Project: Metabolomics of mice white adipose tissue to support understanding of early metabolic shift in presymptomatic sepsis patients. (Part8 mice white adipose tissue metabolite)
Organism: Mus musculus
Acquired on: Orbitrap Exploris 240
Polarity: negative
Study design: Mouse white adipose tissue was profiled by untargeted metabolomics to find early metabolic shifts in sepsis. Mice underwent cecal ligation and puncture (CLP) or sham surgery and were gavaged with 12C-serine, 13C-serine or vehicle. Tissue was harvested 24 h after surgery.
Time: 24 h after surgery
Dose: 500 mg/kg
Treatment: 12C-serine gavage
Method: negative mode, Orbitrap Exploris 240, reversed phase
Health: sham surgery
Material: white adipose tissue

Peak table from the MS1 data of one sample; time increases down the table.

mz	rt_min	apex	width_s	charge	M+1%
341.179	7.92	4.0e4	6	-	-
256.921	7.92	3.7e4	47	-	-
130.984	7.92	3.2e4	47	-	-
122.894	7.93	9.0e4	54	-	-
130.936	7.95	1.0e5	26	-	-
134.895	7.95	8.8e4	6	-	-
200.859	7.95	6.9e4	7	-	-
145.923	7.95	5.7e4	14	-	-
241.914	7.95	5.5e4	6	-	-
248.922	7.95	4.1e4	32	-	-
305.870	7.95	3.3e4	11	-	-
219.950	7.96	8.6e4	24	-	-
673.743	7.96	3.8e4	35	-	-
302.874	7.96	3.6e4	7	-	-
532.789	7.96	3.5e4	11	-	-
488.778	7.96	3.5e4	10	-	-
611.717	7.96	3.5e4	9	-	-
270.971	7.96	3.4e4	5	-	-
184.890	7.96	3.3e4	12	-	-
790.695	7.96	2.9e4	7	-	-
132.923	7.96	2.8e4	4	-	-
142.929	7.96	2.8e4	9	-	-
209.929	7.96	2.8e4	5	-	-
136.906	7.96	2.6e4	10	-	-
223.134	7.97	9.6e4	3	-	-
418.041	7.97	9.2e4	3	-	-
554.720	7.97	7.9e4	64	-	-
556.764	7.97	5.3e4	61	-	-
451.076	7.97	5.0e4	3	-	-
223.951	7.97	3.2e4	10	-	-
159.008	7.97	2.9e4	20	-	-
147.935	7.97	2.8e4	8	-	-
679.705	7.97	2.7e4	10	-	-
239.067	7.98	1.1e5	3	-	-
470.838	7.98	9.2e4	80	-	-
406.847	7.98	6.7e4	74	-	-
206.855	7.98	5.0e4	37	-	-
209.919	7.98	4.4e4	16	-	-
346.863	7.98	4.1e4	74	-	-
312.172	7.98	3.6e4	30	-	-
576.862	7.98	3.3e4	20	-	-
174.951	7.98	3.1e4	39	-	-
324.846	7.98	2.7e4	5	-	-
130.875	7.98	2.7e4	23	-	-
102.934	7.99	8.0e4	6	-	-
473.996	7.99	6.6e4	7	-	-
257.919	7.99	4.7e4	50	-	-
390.872	7.99	3.7e4	33	-	-
188.888	7.99	3.4e4	22	-	-
480.774	7.99	3.3e4	14	-	-
126.874	7.99	3.2e4	5	-	-
263.866	7.99	2.9e4	5	-	-
166.994	7.99	2.7e4	6	-	-
435.206	8.00	9.2e4	3	-	-
622.761	8.00	6.1e4	69	-	-
146.935	8.00	5.0e4	75	-	-
446.161	8.00	4.7e4	60	-	-
358.841	8.00	4.4e4	80	-	-
117.000	8.00	3.1e4	10	-	-
124.891	8.00	2.9e4	10	-	-
271.893	8.01	7.3e4	81	-	-
616.768	8.01	4.0e4	20	-	-
744.784	8.01	3.6e4	16	-	-
152.978	8.01	2.7e4	5	-	-
195.139	8.02	1.1e5	3	-	-
542.822	8.02	1.0e5	81	-	-
690.750	8.02	5.6e4	66	-	-
617.767	8.02	4.6e4	34	-	-
362.941	8.02	4.6e4	82	-	-
484.834	8.02	4.6e4	47	-	-
214.926	8.02	3.9e4	42	-	-
766.695	8.02	3.5e4	22	-	-
654.805	8.02	3.4e4	10	-	-
439.837	8.02	3.2e4	7	-	-
189.940	8.02	3.1e4	4	-	-
156.895	8.02	3.0e4	14	-	-
471.838	8.03	7.0e4	81	-	-
198.932	8.03	4.2e4	78	-	-
403.849	8.03	3.7e4	5	-	-
437.221	8.03	3.6e4	3	-	-
573.788	8.03	3.1e4	11	-	-
197.939	8.03	2.7e4	4	-	-
530.867	8.04	6.5e4	49	-	-
541.824	8.04	4.5e4	51	-	-
266.896	8.04	3.8e4	36	-	-
398.887	8.04	3.5e4	14	-	-
141.868	8.04	3.0e4	32	-	-
344.864	8.04	2.7e4	9	-	-
419.959	8.05	1.3e5	3	-	-
194.082	8.05	8.1e4	3	-	-
194.924	8.05	6.1e4	70	-	-
373.953	8.05	4.5e4	4	-	-
297.925	8.05	4.1e4	34	-	-
321.872	8.05	3.6e4	11	-	-
333.865	8.05	3.3e4	8	-	-
318.872	8.05	2.9e4	7	-	-
221.842	8.07	4.5e4	5	-	-
119.033	8.07	3.7e4	15	-	-
147.942	8.07	3.6e4	39	-	-
121.923	8.07	2.8e4	16	-	-
163.978	8.08	4.9e4	60	-	-
325.907	8.08	4.5e4	70	-	-
410.812	8.08	3.7e4	49	-	-
226.966	8.09	8.0e4	90	-	-
402.867	8.09	3.7e4	69	-	-
262.858	8.09	3.2e4	4	-	-
778.712	8.09	2.9e4	6	-	-
340.203	8.09	2.6e4	5	-	-
601.324	8.10	7.8e4	3	-	-
435.206	8.10	6.7e4	3	-	-
534.781	8.10	5.5e4	76	-	-
446.906	8.10	5.5e4	66	-	-
294.869	8.10	5.2e4	35	-	-
158.939	8.10	3.7e4	45	-	-
176.949	8.10	2.9e4	10	-	-
402.851	8.10	2.8e4	14	-	-
362.049	8.11	1.2e5	3	-	-
382.012	8.11	1.0e5	3	-	-
396.891	8.11	8.5e4	83	-	-
511.793	8.11	6.7e4	21	-	-
478.777	8.11	6.3e4	35	-	-
530.792	8.11	4.4e4	108	-	-
452.923	8.11	4.2e4	58	-	-
103.920	8.11	4.1e4	71	-	-
180.919	8.11	3.0e4	5	-	-
451.808	8.11	2.7e4	7	-	-
227.165	8.12	1.1e5	3	-	-
346.054	8.12	6.8e4	3	-	-
394.085	8.12	6.8e4	3	-	-
336.026	8.12	4.5e4	3	-	-
160.977	8.12	4.4e4	43	-	-
748.725	8.12	4.1e4	19	-	-
616.769	8.12	3.6e4	10	-	-
404.114	8.13	4.0e4	3	-	-
672.779	8.13	3.7e4	17	-	-
221.940	8.13	2.8e4	4	-	-
686.752	8.14	1.3e5	78	1	22
457.311	8.14	1.2e5	3	-	-
102.934	8.14	8.2e4	11	-	-
462.889	8.14	7.6e4	36	-	-
556.228	8.14	7.0e4	3	-	-
544.818	8.14	4.6e4	36	-	-
136.984	8.15	4.1e4	24	-	-
538.801	8.15	3.2e4	17	-	-
233.890	8.15	3.1e4	8	-	-
89.941	8.15	2.9e4	11	-	-
204.018	8.16	5.5e4	65	-	-
392.894	8.16	2.7e4	14	-	-
474.192	8.17	3.3e4	9	-	-
126.905	8.17	2.8e4	13	-	-
407.879	8.17	2.8e4	14	-	-
860.677	8.18	4.7e4	18	-	-
274.960	8.18	2.9e4	16	-	-
240.855	8.20	4.8e4	5	-	-
678.797	8.20	4.5e4	30	-	-
676.797	8.21	8.5e4	81	-	-
305.870	8.21	3.2e4	7	-	-
288.937	8.21	3.1e4	12	-	-
146.884	8.21	3.0e4	13	-	-
486.786	8.22	5.5e4	22	-	-
112.988	8.22	4.5e4	6	-	-
186.934	8.22	3.4e4	33	-	-
496.790	8.22	3.3e4	29	-	-
611.717	8.22	3.0e4	10	-	-
164.895	8.22	2.9e4	11	-	-
174.865	8.22	2.8e4	9	-	-
747.692	8.23	5.5e4	26	-	-
242.082	8.23	5.1e4	3	-	-
624.707	8.23	4.6e4	72	-	-
184.890	8.23	3.5e4	10	-	-
557.813	8.23	2.8e4	9	-	-
593.796	8.24	6.2e4	64	-	-
295.137	8.24	4.3e4	7	-	-
756.741	8.24	3.4e4	17	-	-
488.779	8.24	3.0e4	7	-	-
443.831	8.25	1.2e5	84	-	-
100.953	8.25	3.5e4	20	-	-
414.851	8.25	3.5e4	29	-	-
437.222	8.25	3.4e4	3	-	-
451.808	8.25	2.9e4	7	-	-
129.976	8.26	1.0e5	126	-	-
324.835	8.26	6.4e4	57	-	-
306.908	8.26	3.5e4	31	-	-
285.853	8.26	2.9e4	3	-	-
417.849	8.26	2.6e4	10	-	-
525.772	8.26	2.6e4	6	-	-
161.850	8.27	1.0e5	46	-	-
477.778	8.27	3.8e4	20	-	-
386.859	8.27	3.6e4	25	-	-
102.957	8.27	3.4e4	17	-	-
114.949	8.27	2.9e4	9	-	-
488.808	8.27	2.8e4	30	-	-
602.793	8.28	1.0e5	59	-	-
525.988	8.28	1.0e5	3	-	-
536.805	8.28	5.7e4	23	-	-
660.824	8.28	3.9e4	57	-	-
191.946	8.28	3.7e4	11	-	-
130.875	8.28	2.9e4	5	-	-
159.887	8.28	2.9e4	9	-	-
102.934	8.29	8.2e4	11	-	-
586.817	8.29	5.5e4	48	-	-
616.768	8.29	3.9e4	8	-	-
227.901	8.29	3.8e4	67	-	-
205.014	8.30	7.8e4	52	-	-
205.883	8.30	5.9e4	36	-	-
514.893	8.30	4.4e4	66	-	-
182.902	8.30	3.5e4	36	-	-
292.883	8.30	3.1e4	17	-	-
582.881	8.30	2.9e4	14	-	-
159.008	8.30	2.7e4	13	-	-
251.915	8.30	2.7e4	4	-	-
207.976	8.32	6.1e4	31	-	-
175.910	8.32	5.7e4	64	-	-
294.880	8.32	4.1e4	47	-	-
133.904	8.32	4.1e4	70	-	-
515.823	8.32	3.8e4	18	-	-
117.000	8.32	3.6e4	35	-	-
319.890	8.32	3.1e4	3	-	-
464.879	8.32	3.0e4	6	-	-
406.862	8.32	2.6e4	14	-	-
219.951	8.33	8.6e4	11	-	-
305.860	8.33	4.7e4	70	-	-
342.854	8.33	3.9e4	75	-	-
394.817	8.33	3.6e4	32	-	-
507.876	8.33	3.4e4	18	-	-
238.937	8.34	1.2e5	54	-	-
162.893	8.34	6.9e4	68	-	-
172.909	8.34	4.8e4	41	-	-
330.899	8.34	4.0e4	64	-	-
748.724	8.34	3.3e4	6	-	-
136.906	8.34	3.0e4	16	-	-
233.861	8.35	9.2e4	67	-	-
221.842	8.35	3.1e4	28	-	-
305.870	8.35	3.0e4	10	-	-
167.924	8.35	2.7e4	3	-	-
235.858	8.36	6.6e4	56	-	-
126.874	8.36	4.6e4	41	-	-
672.780	8.36	4.1e4	32	-	-
324.908	8.36	3.7e4	51	-	-
392.894	8.36	3.5e4	9	-	-
141.868	8.36	3.4e4	11	-	-
305.910	8.36	3.0e4	9	-	-
620.764	8.37	1.2e5	85	-	-
216.883	8.37	7.8e4	39	-	-
151.884	8.37	7.6e4	59	-	-
592.836	8.37	6.9e4	49	-	-
310.857	8.37	6.0e4	19	-	-
260.917	8.37	5.8e4	35	-	-
187.889	8.37	4.0e4	36	-	-
517.779	8.37	3.9e4	47	-	-
152.978	8.37	3.7e4	8	-	-
105.017	8.37	3.6e4	18	-	-
314.848	8.37	3.6e4	8	-	-
119.033	8.37	3.5e4	26	-	-
166.994	8.37	3.3e4	10	-	-
240.855	8.37	3.0e4	7	-	-
223.901	8.38	1.0e5	9	-	-
294.954	8.38	5.3e4	81	-	-
541.824	8.38	4.8e4	26	-	-
149.004	8.38	3.4e4	24	-	-
310.931	8.39	8.0e4	70	-	-
172.894	8.39	5.8e4	60	-	-
450.841	8.39	3.5e4	9	-	-
594.838	8.39	3.0e4	6	-	-
220.896	8.40	8.9e4	74	-	-
125.899	8.40	8.3e4	70	-	-
141.913	8.40	4.3e4	72	-	-
156.895	8.40	3.7e4	24	-	-
621.766	8.40	3.1e4	10	-	-
473.836	8.41	8.3e4	82	-	-
437.222	8.41	6.1e4	3	-	-
436.132	8.41	4.2e4	59	-	-
480.774	8.41	3.0e4	22	-	-
688.752	8.43	7.1e4	81	-	-
216.864	8.43	6.6e4	60	-	-
439.889	8.44	5.9e4	78	-	-
214.880	8.44	4.2e4	33	-	-
624.755	8.44	4.2e4	56	-	-
380.922	8.44	4.1e4	53	-	-
204.897	8.44	3.7e4	29	-	-
114.918	8.45	1.2e5	61	-	-
163.897	8.45	9.5e4	4	-	-
180.906	8.45	8.2e4	64	-	-
212.911	8.45	8.1e4	4	-	-
525.808	8.45	7.6e4	37	-	-
200.859	8.45	7.3e4	5	-	-
193.857	8.45	6.9e4	24	-	-
465.787	8.45	6.0e4	39	-	-
83.931	8.45	4.5e4	32	-	-
485.069	8.45	4.4e4	3	-	-
147.947	8.45	4.2e4	15	-	-
790.695	8.45	3.4e4	5	-	-
271.874	8.45	3.3e4	3	-	-
475.835	8.45	2.8e4	11	-	-
529.802	8.46	7.9e4	34	-	-
426.829	8.46	5.0e4	67	-	-
256.868	8.46	4.7e4	46	-	-
604.792	8.46	4.1e4	47	-	-
321.872	8.46	3.7e4	23	-	-
274.960	8.46	3.2e4	19	-	-
679.706	8.46	2.8e4	8	-	-
167.924	8.46	2.7e4	5	-	-
299.234	8.47	9.0e4	3	-	-
222.901	8.47	4.7e4	25	-	-
278.890	8.47	4.6e4	69	-	-
171.879	8.47	4.3e4	60	-	-
483.792	8.47	4.2e4	9	-	-
573.789	8.47	4.0e4	20	-	-
538.826	8.47	3.6e4	19	-	-
124.891	8.47	3.3e4	37	-	-
185.875	8.47	3.1e4	9	-	-
667.705	8.47	3.1e4	9	-	-
114.949	8.47	2.7e4	6	-	-
792.690	8.48	1.0e5	64	-	-
89.941	8.48	3.4e4	18	-	-
398.887	8.48	3.2e4	14	-	-
405.849	8.48	3.2e4	5	-	-
495.792	8.48	2.6e4	8	-	-
223.901	8.49	1.0e5	16	-	-
484.789	8.49	9.7e4	76	-	-
219.951	8.49	8.0e4	12	-	-
617.767	8.49	4.0e4	11	-	-
340.854	8.50	1.1e5	84	-	-
387.286	8.50	6.8e4	3	-	-
548.798	8.50	6.4e4	50	-	-
327.831	8.50	5.3e4	71	-	-
141.936	8.50	4.8e4	20	-	-
165.933	8.50	4.7e4	61	-	-
576.861	8.50	4.5e4	24	-	-
657.749	8.50	4.3e4	70	-	-
744.784	8.50	3.7e4	27	-	-
314.848	8.50	3.6e4	5	-	-
403.849	8.50	3.4e4	8	-	-
228.846	8.51	1.3e5	60	-	-
589.762	8.51	6.7e4	60	-	-
488.808	8.51	4.4e4	14	-	-
344.864	8.51	4.4e4	14	-	-
778.711	8.51	4.1e4	16	-	-
539.825	8.51	4.1e4	16	-	-
173.876	8.51	2.9e4	6	-	-
246.908	8.51	2.8e4	7	-	-
401.123	8.52	1.0e5	3	-	-
230.843	8.52	8.8e4	61	-	-
226.900	8.52	7.7e4	56	-	-
517.968	8.52	7.2e4	3	-	-
411.079	8.52	7.0e4	3	-	-
292.869	8.52	6.5e4	64	-	-
523.775	8.52	6.0e4	23	-	-
178.911	8.52	5.7e4	58	-	-
479.066	8.52	5.5e4	3	-	-
237.873	8.52	4.6e4	60	-	-
474.193	8.52	3.8e4	9	-	-
248.922	8.52	3.6e4	18	-	-
102.957	8.52	3.1e4	7	-	-
236.920	8.52	2.7e4	13	-	-
123.878	8.54	1.0e5	64	-	-
176.910	8.54	1.0e5	64	-	-
213.873	8.54	8.8e4	59	-	-
209.923	8.54	7.5e4	55	-	-
308.864	8.54	5.3e4	5	-	-
519.779	8.54	4.5e4	28	-	-
451.808	8.54	3.6e4	6	-	-
494.816	8.54	3.4e4	7	-	-
357.922	8.54	3.2e4	6	-	-
538.801	8.54	3.0e4	9	-	-
488.829	8.55	7.1e4	63	-	-
375.843	8.55	6.2e4	62	-	-
224.909	8.55	4.9e4	67	-	-
489.825	8.55	4.5e4	37	-	-
591.762	8.55	4.3e4	7	-	-
289.895	8.55	4.2e4	60	-	-
184.890	8.55	3.8e4	25	-	-
481.793	8.55	3.5e4	12	-	-
522.776	8.55	3.3e4	3	-	-
181.907	8.55	2.8e4	15	-	-
240.872	8.56	1.3e5	64	-	-
214.867	8.56	1.1e5	65	-	-
466.816	8.56	8.0e4	60	-	-
88.933	8.56	5.4e4	16	-	-
184.856	8.56	5.3e4	66	-	-
93.909	8.56	5.0e4	54	-	-
673.742	8.56	4.2e4	14	-	-
477.778	8.56	3.9e4	7	-	-
209.929	8.56	2.8e4	11	-	-
494.790	8.57	9.8e4	75	-	-
443.083	8.57	7.4e4	7	-	-
210.867	8.57	6.3e4	28	-	-
433.128	8.57	6.1e4	7	-	-
382.131	8.57	5.9e4	5	-	-
511.071	8.57	5.8e4	4	-	-
302.874	8.57	3.9e4	27	-	-
498.785	8.57	3.9e4	52	-	-
463.890	8.57	3.7e4	5	-	-
339.807	8.58	6.3e4	72	-	-
309.153	8.58	4.8e4	12	-	-
309.857	8.58	4.1e4	32	-	-
647.046	8.58	4.1e4	7	-	-
159.008	8.58	3.7e4	10	-	-
464.880	8.58	3.6e4	11	-	-
384.874	8.58	3.6e4	12	-	-
